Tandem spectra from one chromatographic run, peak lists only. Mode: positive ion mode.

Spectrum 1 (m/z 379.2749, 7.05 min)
peak_mz, Intensity
379.277, 1.000
195.125, 0.369
377.266, 0.344
100.080, 0.222
133.091, 0.194
377.332, 0.157
359.904, 0.146
265.144, 0.145
209.193, 0.138
377.305, 0.134
253.183, 0.125
265.170, 0.118
305.241, 0.118
199.102, 0.116

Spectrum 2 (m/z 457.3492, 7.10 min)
peak_mz, Intensity
457.348, 1.000
235.168, 0.046
455.316, 0.036
455.346, 0.031
100.118, 0.026
417.138, 0.022
277.206, 0.021
325.283, 0.021
195.096, 0.020
454.341, 0.020
188.150, 0.019
441.334, 0.019
181.090, 0.018
253.193, 0.018

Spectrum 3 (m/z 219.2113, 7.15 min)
peak_mz, Intensity
219.213, 1.000
177.126, 0.159
135.115, 0.138
185.136, 0.132
149.139, 0.126
123.119, 0.060

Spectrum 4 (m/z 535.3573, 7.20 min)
peak_mz, Intensity
207.136, 1.000
535.355, 0.627
298.141, 0.416
298.123, 0.247
249.143, 0.229
251.122, 0.224
253.098, 0.218
533.368, 0.214
267.141, 0.209
267.163, 0.195
325.197, 0.142
117.096, 0.125
165.090, 0.124
208.098, 0.119

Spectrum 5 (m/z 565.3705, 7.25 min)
peak_mz, Intensity
565.371, 1.000
563.353, 0.282
323.148, 0.161
282.277, 0.135
562.376, 0.135
325.194, 0.107
251.130, 0.101
269.259, 0.093
562.418, 0.089
547.361, 0.087
337.167, 0.085
449.254, 0.085
463.259, 0.077
278.181, 0.076

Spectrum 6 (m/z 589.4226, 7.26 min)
peak_mz, Intensity
589.427, 1.000
411.361, 0.071
587.302, 0.042
412.357, 0.036
587.376, 0.035
227.137, 0.034
309.240, 0.033
571.426, 0.025
393.349, 0.024
230.159, 0.022
586.354, 0.021
337.099, 0.019
487.335, 0.019
553.385, 0.019

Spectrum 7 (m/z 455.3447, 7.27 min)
peak_mz, Intensity
455.348, 1.000
421.351, 0.217
439.364, 0.184
437.330, 0.166
189.115, 0.131
421.289, 0.111
413.356, 0.098
187.135, 0.093
227.141, 0.088
439.302, 0.088
271.154, 0.078
207.177, 0.073
453.379, 0.070
339.270, 0.067

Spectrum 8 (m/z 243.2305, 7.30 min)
peak_mz, Intensity
243.229, 1.000
89.060, 0.163
141.081, 0.131
117.083, 0.120
159.136, 0.118
101.055, 0.096
173.095, 0.087
168.044, 0.076
207.199, 0.065
189.110, 0.062
93.096, 0.049

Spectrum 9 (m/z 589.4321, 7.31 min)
peak_mz, Intensity
589.433, 1.000
233.080, 0.452
277.219, 0.379
277.186, 0.372
295.226, 0.348
587.459, 0.287
411.348, 0.278
587.299, 0.271
587.367, 0.242
234.083, 0.228
289.170, 0.216
463.263, 0.214
309.193, 0.202
449.259, 0.191

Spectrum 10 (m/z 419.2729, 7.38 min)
peak_mz, Intensity
275.199, 1.000
303.220, 0.159
276.198, 0.143
235.131, 0.094
253.134, 0.089
127.121, 0.087
274.241, 0.080
417.309, 0.078
403.283, 0.077
275.133, 0.074
265.244, 0.073
365.317, 0.068
401.348, 0.068
239.147, 0.061

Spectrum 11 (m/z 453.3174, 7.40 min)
peak_mz, Intensity
453.317, 1.000
451.264, 0.740
451.306, 0.507
389.335, 0.301
170.159, 0.296
107.078, 0.294
335.186, 0.265
279.232, 0.231
435.304, 0.226
175.146, 0.184
289.181, 0.184
210.139, 0.180
377.145, 0.175
188.101, 0.163

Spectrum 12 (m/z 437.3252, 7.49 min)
peak_mz, Intensity
207.098, 1.000
293.208, 0.476
320.243, 0.324
321.234, 0.297
421.335, 0.268
293.150, 0.251
307.230, 0.245
435.341, 0.239
177.124, 0.229
267.242, 0.221
435.223, 0.210
209.153, 0.202
403.319, 0.190
97.061, 0.183

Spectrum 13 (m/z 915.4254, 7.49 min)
peak_mz, Intensity
601.312, 1.000
602.319, 0.572
315.098, 0.145
602.261, 0.121
575.266, 0.092
495.345, 0.081
601.208, 0.081
545.244, 0.075
259.032, 0.070
602.228, 0.069
527.207, 0.064
603.323, 0.056
911.575, 0.054
171.041, 0.051

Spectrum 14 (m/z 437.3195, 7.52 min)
peak_mz, Intensity
177.125, 1.000
191.140, 0.816
207.101, 0.786
324.253, 0.542
293.194, 0.277
293.216, 0.267
421.345, 0.235
435.301, 0.215
279.239, 0.204
420.363, 0.200
208.098, 0.196
277.222, 0.192
320.222, 0.192
319.229, 0.184

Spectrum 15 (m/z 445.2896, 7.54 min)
peak_mz, Intensity
301.213, 1.000
443.340, 0.219
302.217, 0.185
427.348, 0.122
443.296, 0.119
301.154, 0.080
167.065, 0.058
427.298, 0.050
233.092, 0.048
445.285, 0.048
301.799, 0.047
303.227, 0.045
180.070, 0.043
429.379, 0.040

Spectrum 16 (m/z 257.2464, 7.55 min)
peak_mz, Intensity
197.186, 1.000
201.050, 1.000
103.068, 0.803
181.129, 0.803
239.185, 0.788
99.086, 0.757
185.163, 0.757
201.191, 0.727
101.066, 0.697
105.033, 0.697
163.070, 0.666
159.120, 0.636
239.163, 0.591
97.062, 0.576

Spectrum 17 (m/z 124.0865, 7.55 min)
peak_mz, Intensity
124.086, 1.000
123.093, 0.201
123.115, 0.146
124.581, 0.038
124.169, 0.035

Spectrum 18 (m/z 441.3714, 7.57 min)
peak_mz, Intensity
423.368, 1.000
439.327, 0.972
301.200, 0.664
405.345, 0.541
191.163, 0.513
173.125, 0.468
163.147, 0.455
95.089, 0.446
199.142, 0.446
177.165, 0.441
263.242, 0.432
235.174, 0.400
279.214, 0.382
213.159, 0.377

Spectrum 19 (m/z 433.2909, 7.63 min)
peak_mz, Intensity
303.227, 1.000
304.226, 0.096
415.309, 0.084
283.267, 0.082
213.152, 0.077
166.090, 0.074
284.254, 0.074
181.058, 0.065
83.080, 0.062
201.123, 0.061
417.334, 0.061
181.113, 0.060
305.245, 0.059
317.211, 0.059

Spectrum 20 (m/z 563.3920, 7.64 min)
peak_mz, Intensity
563.391, 1.000
207.135, 0.986
267.155, 0.487
298.141, 0.442
251.122, 0.241
249.145, 0.187
266.146, 0.185
165.088, 0.129
561.381, 0.099
208.142, 0.095
395.239, 0.082
299.144, 0.070
252.129, 0.069
124.048, 0.066

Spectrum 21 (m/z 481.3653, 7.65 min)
peak_mz, Intensity
481.368, 1.000
265.142, 0.158
479.334, 0.147
329.242, 0.102
207.095, 0.099
263.152, 0.093
325.181, 0.076
197.079, 0.067
154.125, 0.065
247.161, 0.065
479.279, 0.064
277.219, 0.060
394.234, 0.059
269.086, 0.057

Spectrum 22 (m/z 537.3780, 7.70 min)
peak_mz, Intensity
535.360, 1.000
265.139, 0.467
537.372, 0.303
377.273, 0.164
253.102, 0.135
534.384, 0.125
237.153, 0.095
197.076, 0.094
243.163, 0.088
371.079, 0.086
169.117, 0.083
266.138, 0.082
155.107, 0.076
182.197, 0.075

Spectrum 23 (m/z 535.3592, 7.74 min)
peak_mz, Intensity
535.364, 1.000
533.373, 0.406
533.301, 0.086
532.367, 0.075
379.241, 0.069
378.272, 0.063
533.264, 0.058
495.337, 0.055
241.193, 0.053
291.171, 0.053
434.332, 0.052
101.063, 0.051
352.269, 0.051
123.153, 0.050

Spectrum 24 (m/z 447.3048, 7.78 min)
peak_mz, Intensity
303.228, 1.000
447.305, 0.237
304.231, 0.237
445.236, 0.129
445.369, 0.072
427.352, 0.071
167.070, 0.061
445.334, 0.054
409.347, 0.049
304.186, 0.041
315.102, 0.040
389.145, 0.039
179.102, 0.035
445.285, 0.034

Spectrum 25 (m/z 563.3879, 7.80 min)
peak_mz, Intensity
207.133, 1.000
563.391, 0.763
265.251, 0.477
283.261, 0.437
267.155, 0.424
207.100, 0.406
298.139, 0.332
251.121, 0.307
208.139, 0.206
165.087, 0.135
247.244, 0.135
409.253, 0.108
249.141, 0.104
268.158, 0.095

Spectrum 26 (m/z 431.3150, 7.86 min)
peak_mz, Intensity
431.309, 1.000
413.382, 0.501
429.325, 0.319
395.332, 0.232
121.055, 0.198
412.282, 0.195
414.386, 0.192
147.122, 0.186
137.129, 0.177
193.123, 0.167
257.217, 0.167
107.088, 0.164
203.124, 0.161
233.140, 0.152

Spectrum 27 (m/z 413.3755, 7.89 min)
peak_mz, Intensity
413.372, 1.000
395.363, 0.573
411.367, 0.173
215.153, 0.155
185.129, 0.125
241.162, 0.123
157.094, 0.122
213.165, 0.106
275.267, 0.106
227.160, 0.096
283.238, 0.094
173.133, 0.092
149.125, 0.090
396.319, 0.089

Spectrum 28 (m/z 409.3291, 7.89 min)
peak_mz, Intensity
179.110, 1.000
249.211, 0.959
251.162, 0.945
165.090, 0.932
266.192, 0.835
407.336, 0.835
175.129, 0.781
229.057, 0.726
291.175, 0.726
220.095, 0.685
277.214, 0.685
248.176, 0.658
229.205, 0.644
233.156, 0.644

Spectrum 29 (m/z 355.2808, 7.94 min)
peak_mz, Intensity
107.088, 1.000
331.304, 0.950
231.936, 0.852
227.165, 0.802
314.284, 0.765
81.069, 0.716
353.181, 0.703
198.195, 0.691
125.122, 0.679
227.117, 0.654
241.182, 0.629
349.333, 0.617
349.290, 0.605
230.145, 0.580

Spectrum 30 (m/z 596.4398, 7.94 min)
peak_mz, Intensity
282.207, 1.000
300.212, 0.533
128.103, 0.497
155.105, 0.470
97.104, 0.402
279.219, 0.399
119.087, 0.353
141.095, 0.331
594.425, 0.281
316.212, 0.276
187.135, 0.260
297.205, 0.251
213.165, 0.243
593.399, 0.235

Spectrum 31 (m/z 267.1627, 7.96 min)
peak_mz, Intensity
265.248, 1.000
247.239, 0.267
97.094, 0.191
123.115, 0.186
111.079, 0.179
140.107, 0.171
135.117, 0.169
248.246, 0.166
95.079, 0.161
163.144, 0.144
166.166, 0.144
111.112, 0.134
141.133, 0.130
96.090, 0.127

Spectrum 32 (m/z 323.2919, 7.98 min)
peak_mz, Intensity
323.294, 1.000
283.267, 0.062
123.119, 0.059
307.196, 0.053
129.089, 0.052
97.100, 0.049
105.069, 0.049
221.107, 0.048
177.168, 0.043
166.127, 0.041
277.229, 0.041
221.196, 0.040
111.097, 0.037
115.068, 0.032

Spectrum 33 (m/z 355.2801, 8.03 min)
peak_mz, Intensity
353.285, 1.000
115.028, 0.677
353.315, 0.615
353.196, 0.438
169.103, 0.392
251.237, 0.369
271.247, 0.362
335.220, 0.354
331.316, 0.346
281.214, 0.338
123.122, 0.323
280.228, 0.308
253.276, 0.292
123.104, 0.277

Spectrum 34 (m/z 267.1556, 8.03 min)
peak_mz, Intensity
265.248, 1.000
153.128, 0.593
125.129, 0.491
249.184, 0.491
233.202, 0.475
224.236, 0.466
248.232, 0.458
163.144, 0.432
251.236, 0.407
138.053, 0.364
247.240, 0.330
96.087, 0.254

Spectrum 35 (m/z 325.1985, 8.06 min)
peak_mz, Intensity
325.203, 1.000
323.292, 0.189
283.264, 0.096
143.138, 0.069
143.099, 0.067
169.094, 0.060
323.172, 0.048
265.256, 0.047
209.186, 0.041
211.198, 0.041
284.261, 0.037
95.090, 0.037
251.229, 0.037
266.251, 0.036

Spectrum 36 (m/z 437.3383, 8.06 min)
peak_mz, Intensity
437.339, 1.000
173.131, 0.051
232.220, 0.045
203.142, 0.040
421.357, 0.040
135.118, 0.031
435.215, 0.031
435.326, 0.031
435.290, 0.028
434.169, 0.026
193.155, 0.025
284.187, 0.024
213.121, 0.023
157.111, 0.023

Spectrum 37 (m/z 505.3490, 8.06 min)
peak_mz, Intensity
361.272, 1.000
505.351, 0.570
362.267, 0.437
213.149, 0.117
503.375, 0.099
233.136, 0.095
271.207, 0.092
213.113, 0.081
250.177, 0.079
173.103, 0.077
211.123, 0.077
261.215, 0.075
311.200, 0.071
299.195, 0.070

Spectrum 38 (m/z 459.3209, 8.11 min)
peak_mz, Intensity
459.321, 1.000
297.280, 0.321
297.268, 0.313
167.063, 0.291
457.370, 0.271
298.280, 0.206
111.118, 0.202
457.342, 0.189
236.207, 0.182
165.133, 0.177
317.247, 0.172
227.198, 0.159
97.102, 0.149
344.289, 0.149

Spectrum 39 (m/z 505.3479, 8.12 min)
peak_mz, Intensity
505.341, 1.000
503.347, 0.195
111.083, 0.187
361.260, 0.182
193.161, 0.180
249.141, 0.180
173.131, 0.165
199.136, 0.156
138.912, 0.141
190.103, 0.141
139.117, 0.136
503.321, 0.136
135.070, 0.134
296.219, 0.134

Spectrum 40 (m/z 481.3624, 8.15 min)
peak_mz, Intensity
481.361, 1.000
479.385, 0.482
479.338, 0.428
97.072, 0.289
193.124, 0.256
295.234, 0.243
199.136, 0.239
214.157, 0.223
230.119, 0.219
139.116, 0.206
100.075, 0.203
425.304, 0.203
169.086, 0.196
321.265, 0.196

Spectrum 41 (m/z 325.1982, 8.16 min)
peak_mz, Intensity
325.195, 1.000
285.284, 0.305
267.258, 0.242
303.293, 0.201
181.140, 0.098
256.256, 0.093
285.225, 0.074
286.247, 0.070
129.071, 0.069
235.107, 0.067
248.250, 0.063
116.107, 0.061
227.084, 0.060
83.086, 0.058

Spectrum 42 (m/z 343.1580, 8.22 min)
peak_mz, Intensity
163.074, 1.000
105.034, 0.281
323.292, 0.210
341.311, 0.202
135.107, 0.142
265.254, 0.141
341.279, 0.139
163.036, 0.112
251.197, 0.101
164.074, 0.097
220.221, 0.092
162.809, 0.079
208.141, 0.066
283.193, 0.060

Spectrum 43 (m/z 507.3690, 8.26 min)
peak_mz, Intensity
507.364, 1.000
505.344, 0.184
277.212, 0.160
235.129, 0.155
221.150, 0.150
228.187, 0.123
339.300, 0.118
505.391, 0.116
357.203, 0.110
124.107, 0.107
504.391, 0.107
336.201, 0.099
419.334, 0.097
109.106, 0.090

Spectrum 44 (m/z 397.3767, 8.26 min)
peak_mz, Intensity
395.342, 1.000
241.199, 0.833
225.158, 0.798
203.169, 0.762
175.153, 0.750
122.061, 0.738
164.110, 0.690
107.084, 0.643
378.286, 0.643
265.237, 0.619
109.103, 0.595
161.118, 0.560
224.207, 0.560
215.167, 0.548

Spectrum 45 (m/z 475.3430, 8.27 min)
peak_mz, Intensity
303.224, 1.000
440.348, 0.238
231.181, 0.224
191.060, 0.221
119.086, 0.199
271.079, 0.199
473.250, 0.196
121.103, 0.192
438.368, 0.178
455.374, 0.178
215.100, 0.174
195.103, 0.171
438.314, 0.171
457.323, 0.167

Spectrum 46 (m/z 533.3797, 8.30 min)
peak_mz, Intensity
533.383, 1.000
195.104, 0.155
361.274, 0.098
251.123, 0.096
517.373, 0.062
531.425, 0.062
251.202, 0.061
95.079, 0.053
252.158, 0.049
167.107, 0.046
228.157, 0.046
238.153, 0.046
119.075, 0.045
247.255, 0.042

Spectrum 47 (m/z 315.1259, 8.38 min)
peak_mz, Intensity
149.060, 1.000
313.331, 0.175
313.282, 0.171
148.995, 0.149
150.062, 0.129
150.033, 0.087
150.167, 0.028

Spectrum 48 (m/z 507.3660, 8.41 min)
peak_mz, Intensity
507.364, 1.000
229.141, 0.140
505.397, 0.112
337.272, 0.099
504.389, 0.066
491.355, 0.064
279.234, 0.058
212.156, 0.051
491.380, 0.049
210.194, 0.045
239.205, 0.044
179.175, 0.040
323.271, 0.040
346.002, 0.039

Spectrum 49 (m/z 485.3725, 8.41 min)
peak_mz, Intensity
297.276, 1.000
229.143, 0.483
467.374, 0.183
230.146, 0.137
467.337, 0.101
297.210, 0.093
239.236, 0.091
468.375, 0.086
180.105, 0.079
297.737, 0.078
83.028, 0.075
405.268, 0.074
159.109, 0.071
276.156, 0.070

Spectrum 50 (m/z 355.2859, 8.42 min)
peak_mz, Intensity
355.286, 1.000
353.274, 0.225
182.147, 0.201
142.123, 0.168
181.123, 0.168
103.077, 0.159
168.152, 0.156
338.338, 0.144
353.216, 0.132
193.125, 0.126
197.184, 0.123
95.082, 0.117
313.337, 0.105
277.228, 0.096

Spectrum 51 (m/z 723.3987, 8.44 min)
peak_mz, Intensity
723.390, 1.000
667.335, 0.136
555.197, 0.091
721.485, 0.077
721.395, 0.070
611.260, 0.069
437.215, 0.067
612.284, 0.067
720.478, 0.062
521.277, 0.050
721.540, 0.048
443.075, 0.046
365.148, 0.045
363.142, 0.044

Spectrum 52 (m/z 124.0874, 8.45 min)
peak_mz, Intensity
124.089, 1.000
123.100, 0.159
124.037, 0.094
124.331, 0.015

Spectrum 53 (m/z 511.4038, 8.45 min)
peak_mz, Intensity
229.140, 1.000
323.290, 0.630
230.146, 0.334
493.379, 0.234
494.392, 0.171
324.299, 0.111
509.401, 0.063
189.112, 0.053
491.384, 0.047
266.256, 0.042
366.288, 0.039
353.274, 0.038
183.153, 0.036
185.138, 0.034

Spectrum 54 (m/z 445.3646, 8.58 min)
peak_mz, Intensity
445.362, 1.000
427.358, 0.593
165.093, 0.339
231.142, 0.302
203.106, 0.270
428.361, 0.250
443.335, 0.245
219.141, 0.218
185.136, 0.182
191.111, 0.172
221.179, 0.152
233.088, 0.138
351.304, 0.132
345.194, 0.130

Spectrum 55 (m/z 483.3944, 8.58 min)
peak_mz, Intensity
323.293, 1.000
201.149, 0.822
465.393, 0.318
203.151, 0.248
467.398, 0.242
313.276, 0.224
224.192, 0.207
199.129, 0.184
95.079, 0.175
202.146, 0.169
310.248, 0.160
337.277, 0.157
165.126, 0.155
247.230, 0.155

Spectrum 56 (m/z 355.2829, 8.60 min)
peak_mz, Intensity
355.283, 1.000
338.283, 0.178
281.198, 0.153
353.238, 0.153
317.169, 0.110
239.159, 0.108
299.195, 0.098
223.057, 0.088
353.121, 0.083
175.152, 0.063
323.845, 0.045

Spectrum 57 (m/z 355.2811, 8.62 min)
peak_mz, Intensity
355.281, 1.000
139.102, 0.145
279.241, 0.121
311.156, 0.121
241.201, 0.119
228.128, 0.115
261.140, 0.091
353.279, 0.072
222.035, 0.064
163.148, 0.050
227.136, 0.042
353.250, 0.030

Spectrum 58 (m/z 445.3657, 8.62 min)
peak_mz, Intensity
315.091, 1.000
399.343, 0.943
443.356, 0.943
443.332, 0.886
315.079, 0.829
259.045, 0.771
389.164, 0.686
95.088, 0.667
161.095, 0.629
293.215, 0.581
96.085, 0.571
307.324, 0.562
101.076, 0.552
165.088, 0.552

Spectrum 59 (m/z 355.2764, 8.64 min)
peak_mz, Intensity
355.280, 1.000
109.103, 0.157
139.135, 0.134
353.272, 0.080

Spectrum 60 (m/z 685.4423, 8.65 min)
peak_mz, Intensity
685.433, 1.000
117.091, 0.457
175.132, 0.388
101.094, 0.220
115.076, 0.209
349.253, 0.209
99.083, 0.194
291.219, 0.176
233.177, 0.173
231.161, 0.148
368.277, 0.099
309.232, 0.095
372.118, 0.093
194.132, 0.092

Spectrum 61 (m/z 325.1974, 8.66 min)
peak_mz, Intensity
211.139, 1.000
269.133, 0.654
127.060, 0.593
284.301, 0.593
121.094, 0.519
227.204, 0.469
305.244, 0.469
307.225, 0.383
265.250, 0.370
300.958, 0.284

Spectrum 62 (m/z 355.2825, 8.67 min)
peak_mz, Intensity
355.278, 1.000
353.321, 0.150
284.867, 0.130
294.240, 0.130
265.266, 0.109
283.128, 0.109
164.116, 0.104
243.206, 0.104
337.243, 0.102
93.065, 0.098
353.230, 0.094
231.212, 0.083
335.287, 0.078
199.117, 0.067

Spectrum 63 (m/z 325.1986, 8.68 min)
peak_mz, Intensity
325.197, 1.000
323.266, 0.107
229.202, 0.099
174.098, 0.077
133.084, 0.066
241.188, 0.066
213.050, 0.064
269.123, 0.064
265.239, 0.060
228.073, 0.049
187.218, 0.021

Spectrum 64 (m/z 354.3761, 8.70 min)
peak_mz, Intensity
352.356, 1.000
284.290, 0.633
172.170, 0.574
116.113, 0.515
239.140, 0.434
88.115, 0.397
232.153, 0.382
284.226, 0.338
276.197, 0.324
222.043, 0.316
170.155, 0.302
167.144, 0.250
295.311, 0.221
338.351, 0.191

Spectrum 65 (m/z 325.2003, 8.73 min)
peak_mz, Intensity
325.198, 1.000
141.107, 0.075
163.112, 0.061
255.028, 0.054
139.081, 0.044
195.158, 0.044
130.085, 0.040
305.230, 0.040
269.118, 0.033
296.263, 0.032
212.190, 0.028
323.292, 0.028

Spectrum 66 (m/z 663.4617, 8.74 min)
peak_mz, Intensity
495.264, 1.000
439.203, 0.937
496.271, 0.893
551.328, 0.820
552.330, 0.681
383.142, 0.640
440.203, 0.592
607.401, 0.560
327.079, 0.519
365.115, 0.358
328.081, 0.294
608.403, 0.294
247.167, 0.291
297.289, 0.263

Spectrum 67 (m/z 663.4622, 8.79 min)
peak_mz, Intensity
495.262, 1.000
607.374, 0.778
439.202, 0.770
551.325, 0.753
661.464, 0.439
383.150, 0.432
327.076, 0.402
496.258, 0.385
608.391, 0.378
326.225, 0.294
440.190, 0.262
173.116, 0.232
439.160, 0.232
552.320, 0.227

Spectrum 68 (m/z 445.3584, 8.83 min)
peak_mz, Intensity
443.325, 1.000
427.356, 0.950
307.241, 0.453
344.156, 0.440
163.140, 0.434
177.115, 0.428
181.086, 0.421
303.219, 0.421
165.096, 0.409
152.113, 0.377
320.777, 0.377
203.100, 0.371
213.166, 0.358
205.107, 0.339

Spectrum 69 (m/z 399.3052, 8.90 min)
peak_mz, Intensity
399.309, 1.000
112.117, 0.168
130.123, 0.153
299.257, 0.153
338.340, 0.136
397.203, 0.123
340.358, 0.113
227.114, 0.111
158.125, 0.108
252.240, 0.108
169.063, 0.103
121.089, 0.095
285.186, 0.090
381.240, 0.085

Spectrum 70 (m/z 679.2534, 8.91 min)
peak_mz, Intensity
365.135, 1.000
337.102, 0.405
366.130, 0.159
366.144, 0.159
365.058, 0.141
365.084, 0.138
676.525, 0.100
338.104, 0.077
337.055, 0.073
675.496, 0.068
676.496, 0.067
445.240, 0.065
255.150, 0.062
677.449, 0.056

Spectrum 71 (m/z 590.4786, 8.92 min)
peak_mz, Intensity
590.475, 1.000
290.214, 0.558
308.217, 0.433
290.168, 0.233
335.211, 0.166
293.212, 0.159
405.350, 0.153
326.231, 0.144
309.230, 0.142
265.219, 0.136
181.062, 0.134
178.115, 0.129
189.089, 0.123
261.253, 0.123

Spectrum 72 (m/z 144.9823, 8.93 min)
peak_mz, Intensity
121.966, 1.000
144.980, 0.936

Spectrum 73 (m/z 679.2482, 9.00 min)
peak_mz, Intensity
365.136, 1.000
337.103, 0.400
366.133, 0.262
338.109, 0.179
676.415, 0.088
338.050, 0.072
677.507, 0.072
663.436, 0.071
365.043, 0.069
676.521, 0.068
677.471, 0.067
372.182, 0.061
176.142, 0.055
339.109, 0.051

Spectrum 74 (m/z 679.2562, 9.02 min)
peak_mz, Intensity
365.136, 1.000
337.104, 0.510
366.133, 0.229
338.087, 0.128
677.496, 0.082
367.124, 0.068
675.522, 0.064
677.450, 0.055
177.090, 0.053
365.041, 0.050
451.247, 0.047
339.297, 0.046
340.288, 0.043
676.549, 0.042

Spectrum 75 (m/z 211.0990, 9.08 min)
peak_mz, Intensity
149.061, 1.000
149.027, 0.326
81.074, 0.273

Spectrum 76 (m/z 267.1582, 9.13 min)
peak_mz, Intensity
109.103, 1.000
249.142, 0.957
180.136, 0.814
251.202, 0.743
211.100, 0.586

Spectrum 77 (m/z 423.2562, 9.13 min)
peak_mz, Intensity
180.985, 1.000
367.168, 0.260
367.203, 0.245
237.040, 0.229
349.146, 0.199
421.271, 0.199
365.181, 0.174
369.202, 0.168
217.082, 0.162
421.333, 0.162
182.985, 0.131
324.286, 0.128
189.166, 0.116
311.147, 0.116

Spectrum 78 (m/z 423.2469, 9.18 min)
peak_mz, Intensity
180.991, 1.000
237.060, 0.614
180.171, 0.568
421.123, 0.508
187.130, 0.485
389.390, 0.440
367.166, 0.432
311.049, 0.409
245.225, 0.394
311.141, 0.394
351.185, 0.394
367.191, 0.364
421.338, 0.364
223.004, 0.318

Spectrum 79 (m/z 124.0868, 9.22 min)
peak_mz, Intensity
124.087, 1.000
75.018, 0.007

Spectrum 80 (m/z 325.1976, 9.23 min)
peak_mz, Intensity
325.198, 1.000
109.008, 0.159
193.056, 0.134
265.246, 0.120
323.192, 0.111
261.178, 0.099
323.312, 0.097
188.125, 0.090
323.145, 0.085
267.134, 0.058

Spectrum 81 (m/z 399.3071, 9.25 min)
peak_mz, Intensity
399.306, 1.000
175.145, 0.251
397.376, 0.204
140.109, 0.175
111.117, 0.160
140.078, 0.107
299.162, 0.105
397.265, 0.102
229.194, 0.042

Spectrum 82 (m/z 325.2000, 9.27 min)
peak_mz, Intensity
323.207, 1.000
211.082, 0.511
269.138, 0.500
136.961, 0.488
256.254, 0.418
201.109, 0.337

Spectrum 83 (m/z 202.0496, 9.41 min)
peak_mz, Intensity
87.024, 1.000
123.071, 0.520

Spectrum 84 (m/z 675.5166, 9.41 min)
peak_mz, Intensity
365.138, 1.000
675.518, 0.669
337.106, 0.518
433.283, 0.327
283.266, 0.286
545.388, 0.285
393.273, 0.222
284.229, 0.170
547.406, 0.166
545.354, 0.151
123.125, 0.124
331.152, 0.118
559.403, 0.118
361.275, 0.115

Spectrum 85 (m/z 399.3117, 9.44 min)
peak_mz, Intensity
247.244, 1.000
379.329, 0.828
397.368, 0.797
397.320, 0.719
397.292, 0.640
397.248, 0.469

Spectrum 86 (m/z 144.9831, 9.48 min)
peak_mz, Intensity
121.969, 1.000
131.976, 0.325
100.082, 0.285
121.952, 0.245

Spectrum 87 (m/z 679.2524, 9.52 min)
peak_mz, Intensity
365.134, 1.000
337.105, 0.458
283.264, 0.441
366.138, 0.292
338.109, 0.138
337.070, 0.131
676.599, 0.119
366.297, 0.082
163.074, 0.068
677.550, 0.057
284.273, 0.053
676.536, 0.044
326.258, 0.041
295.236, 0.035

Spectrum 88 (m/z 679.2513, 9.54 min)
peak_mz, Intensity
365.134, 1.000
337.103, 0.441
283.260, 0.248
366.122, 0.156
676.606, 0.142
338.102, 0.134
365.071, 0.099
677.600, 0.088
676.516, 0.065
365.033, 0.053
677.513, 0.053
477.344, 0.043
285.272, 0.038
399.229, 0.036

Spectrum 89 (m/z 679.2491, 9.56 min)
peak_mz, Intensity
365.135, 1.000
337.106, 0.559
283.265, 0.259
338.107, 0.196
366.147, 0.143
676.601, 0.094
677.496, 0.073
676.547, 0.069
676.519, 0.062
509.374, 0.043
284.242, 0.040
367.147, 0.038
663.376, 0.034
677.555, 0.034

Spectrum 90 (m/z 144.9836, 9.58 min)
peak_mz, Intensity
144.980, 1.000
121.967, 0.225
118.081, 0.119

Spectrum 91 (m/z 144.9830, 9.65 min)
peak_mz, Intensity
144.980, 1.000
131.944, 0.251
121.956, 0.209
103.954, 0.174
133.054, 0.070

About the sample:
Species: Homo sapiens
Acquired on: maXis
This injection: extract: 80% methanol; clinical group: deceased; treatment: decomposition of donor body outdoors; material: skin swab; method: reverse phase C18, positive ESI, maXis II
Study: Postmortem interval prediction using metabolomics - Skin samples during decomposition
